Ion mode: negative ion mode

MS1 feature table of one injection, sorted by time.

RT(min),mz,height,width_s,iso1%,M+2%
15.32,182.987,1.4e1,10,-,-
15.32,907.152,1.0e1,8,-,-
15.34,811.190,1.8e1,8,-,-
15.34,156.896,1.7e1,36,-,-
15.36,293.174,1.5e1,7,-,-
15.37,585.364,1.8e1,9,-,-
15.37,719.152,9.1e0,7,-,-
15.39,154.950,1.1e1,17,-,-
15.39,140.902,9.1e0,10,-,-
15.39,260.821,8.1e0,7,-,-
15.41,1044.159,1.5e1,10,-,-
15.42,593.156,2.2e1,16,-,-
15.42,123.905,8.1e0,9,-,-
15.44,791.220,1.5e1,4,-,-
15.44,216.856,1.3e1,6,-,-
15.44,1029.170,1.1e1,9,-,-
15.44,238.873,1.1e1,9,-,-
15.46,164.894,1.3e1,11,-,-
15.47,928.236,1.6e1,13,-,-
15.53,1002.271,2.0e1,14,-,-
15.53,436.036,1.7e1,20,-,-
15.53,1027.098,1.2e1,14,-,-
15.56,638.160,1.7e1,11,-,-
15.56,164.898,1.1e1,17,-,-
15.56,425.100,9.1e0,11,-,-
15.59,806.205,1.4e1,9,-,-
15.61,134.894,1.6e1,11,-,-
15.61,158.891,9.0e0,7,-,-
15.61,102.936,8.1e0,9,-,-
15.63,146.898,1.8e1,7,-,-
15.64,735.172,1.4e1,15,-,-
15.64,517.137,7.2e0,9,-,-
15.66,156.892,1.0e1,6,-,-
15.68,981.266,1.5e1,24,-,-
15.70,144.922,1.5e1,22,-,-
15.70,240.871,9.8e0,16,-,-
15.70,190.884,8.9e0,9,-,-
15.71,812.203,1.5e1,7,-,-
15.75,903.218,1.0e1,9,-,-
15.75,143.900,9.1e0,8,-,-
15.76,101.933,1.9e1,6,-,-
15.76,154.949,1.3e1,11,-,-
15.78,134.891,1.3e1,6,-,-
15.80,158.896,1.2e1,9,-,-
15.80,717.166,9.1e0,6,-,-
15.81,123.904,1.0e1,20,-,-
15.83,156.898,1.1e1,5,-,-
15.83,169.878,1.1e1,21,-,-
15.85,716.194,1.8e1,24,-,-
15.85,116.192,1.2e1,4,-,-
15.85,855.192,6.4e0,8,-,-
15.85,113.988,6.1e0,10,-,-
15.87,790.216,1.8e1,11,-,-
15.87,125.930,1.1e1,33,-,-
15.87,421.237,6.1e0,6,-,-
15.88,201.857,8.0e0,8,-,-
15.90,1001.267,2.3e1,9,-,-
15.90,1098.107,5.1e0,10,-,-
15.92,789.201,2.3e1,9,-,-
15.92,791.219,1.2e1,9,-,-
15.92,954.228,1.1e1,8,-,-
15.93,499.355,2.1e1,7,-,-
15.93,1001.256,1.7e1,9,-,-
15.93,162.895,1.5e1,8,-,-
15.93,1002.242,1.4e1,13,-,-
15.93,851.185,1.2e1,10,-,-
15.93,795.211,8.5e0,13,-,-
15.95,159.894,1.5e1,9,-,-
15.95,1071.163,8.1e0,7,-,-
15.97,164.897,1.0e1,7,-,-
15.97,639.153,6.1e0,9,-,-
15.98,101.931,1.9e1,20,-,-
15.98,160.895,1.4e1,6,-,-
16.00,216.854,1.5e1,15,-,-
16.00,436.037,1.4e1,13,-,-
16.02,118.930,1.8e1,26,-,-
16.04,199.848,1.6e1,17,-,-
16.04,167.880,7.4e0,6,-,-
16.04,806.226,6.1e0,7,-,-
16.05,715.194,2.4e1,10,-,-
16.05,136.893,8.1e0,20,-,-
16.07,201.860,1.5e1,8,-,-
16.07,154.946,1.4e1,4,-,-
16.07,222.840,7.1e0,22,-,-
16.07,719.158,6.1e0,8,-,-
16.07,168.986,6.1e0,9,-,-
16.07,1101.151,6.1e0,7,-,-
16.09,436.053,1.2e1,9,-,-
16.09,833.209,8.8e0,14,-,-
16.10,134.895,2.2e1,22,-,-
16.10,368.984,1.1e1,8,-,-
16.10,717.148,6.1e0,10,-,-
16.12,216.860,1.2e1,6,-,-
16.12,144.890,8.0e0,9,-,-
16.14,715.182,1.7e1,20,-,-
16.14,425.112,1.3e1,12,-,-
16.14,293.178,1.2e1,12,-,-
16.14,172.957,1.1e1,8,-,-
16.15,789.213,2.2e1,17,-,-
16.15,228.854,9.1e0,17,-,-
16.15,162.896,8.7e0,13,-,-
16.19,486.303,8.1e0,10,-,-
16.21,791.201,1.2e1,9,-,-
16.22,144.924,1.7e1,28,-,-
16.22,132.996,6.1e0,5,-,-
16.24,594.172,8.1e0,7,-,-
16.24,1004.280,6.1e0,8,-,-
16.24,146.900,5.3e0,9,-,-
16.24,178.844,5.1e0,8,-,-
16.26,118.905,4.4e0,12,-,-
16.27,114.932,1.8e1,14,-,-
16.27,318.985,8.1e0,11,-,-
16.27,692.547,7.1e0,8,-,-
16.27,161.893,5.1e0,11,-,-
16.29,134.898,1.7e1,12,-,-
16.29,1148.229,3.5e0,9,-,-
16.31,118.930,1.4e1,6,-,-
16.31,593.157,1.3e1,12,-,-
16.31,169.875,1.1e1,10,-,-
16.31,805.234,6.6e0,10,-,-
16.31,146.892,4.1e0,9,-,-
16.32,368.971,1.1e1,4,-,-
16.32,218.826,9.1e0,23,-,-
16.32,116.616,8.2e0,7,-,-
16.32,159.891,8.1e0,5,-,-
16.32,355.154,7.1e0,8,-,-
16.32,145.929,6.8e0,10,-,-
16.34,184.860,9.7e0,7,-,-
16.34,116.686,4.1e0,11,-,-
16.36,325.193,1.7e1,9,-,-
16.38,132.925,1.9e1,43,-,-
16.38,198.865,1.5e1,16,-,-
16.38,116.100,1.1e1,7,-,-
16.39,222.844,1.1e1,8,-,-
16.39,1071.184,6.1e0,15,-,-
16.41,216.849,1.9e1,12,-,-
16.41,757.436,1.8e1,5,-,-
16.43,293.179,1.4e1,8,-,-
16.43,234.819,1.2e1,6,-,-
16.43,183.986,4.1e0,7,-,-
16.46,637.154,2.1e1,7,-,-
16.46,132.872,5.1e0,24,-,-
16.46,118.995,5.1e0,7,-,-
16.48,176.849,6.1e0,6,-,-
16.49,216.856,1.2e1,12,-,-
16.49,101.160,3.0e0,8,-,-
16.51,184.863,1.8e1,12,-,-
16.51,100.768,5.1e0,8,-,-
16.53,117.020,6.1e0,10,-,-
16.53,167.876,6.1e0,8,-,-
16.56,118.927,1.5e1,15,-,-
16.56,318.981,5.1e0,7,-,-
16.56,180.845,4.1e0,9,-,-
16.58,113.987,7.1e0,6,-,-
16.58,169.877,7.1e0,15,-,-
16.58,117.541,4.6e0,10,-,-
16.58,791.199,4.1e0,6,-,-
16.58,117.615,3.0e0,7,-,-
16.58,805.201,3.0e0,10,-,-
16.60,100.701,2.0e0,9,-,-
16.61,412.966,4.1e0,4,-,-
16.61,113.659,3.0e0,7,-,-
16.61,117.344,3.0e0,12,-,-
16.63,144.923,1.9e1,21,-,-
16.63,184.867,1.5e1,17,-,-
16.63,116.483,5.1e0,11,-,-
16.65,132.991,8.1e0,8,-,-
16.65,169.881,8.1e0,14,-,-
16.65,116.647,4.9e0,10,-,-
16.65,433.349,2.0e0,7,-,-
16.66,116.093,1.2e1,9,-,-
16.66,101.154,3.0e0,8,-,-
16.68,113.992,9.7e0,8,-,-
16.68,198.867,8.1e0,8,-,-
16.68,381.709,6.1e0,7,-,-
16.68,144.879,5.1e0,13,-,-
16.68,128.030,3.0e0,8,-,-
16.70,134.898,1.6e1,11,-,-
16.70,116.610,6.1e0,13,-,-
16.70,116.428,5.1e0,12,-,-
16.72,118.721,2.0e0,14,-,-
16.73,168.988,9.1e0,4,-,-
16.73,160.921,2.0e0,15,-,-
16.75,330.976,5.1e0,7,-,-
16.77,129.021,4.1e0,9,-,-
16.77,141.920,2.0e0,13,-,-
16.78,927.251,6.1e0,9,-,-
16.78,928.194,3.0e0,6,-,-
16.80,116.786,5.1e0,6,-,-
16.80,123.903,3.0e0,10,-,-
16.82,926.228,2.0e1,9,-,-
16.82,368.976,1.3e1,13,-,-
16.82,167.879,6.8e0,6,-,-
16.83,178.842,6.1e0,12,-,-
16.83,135.904,4.1e0,8,-,-
16.83,117.281,3.0e0,9,-,-
16.83,691.548,3.0e0,6,-,-
16.85,383.715,9.1e0,9,-,-
16.85,128.037,4.1e0,9,-,-
16.87,132.922,1.4e1,14,-,-
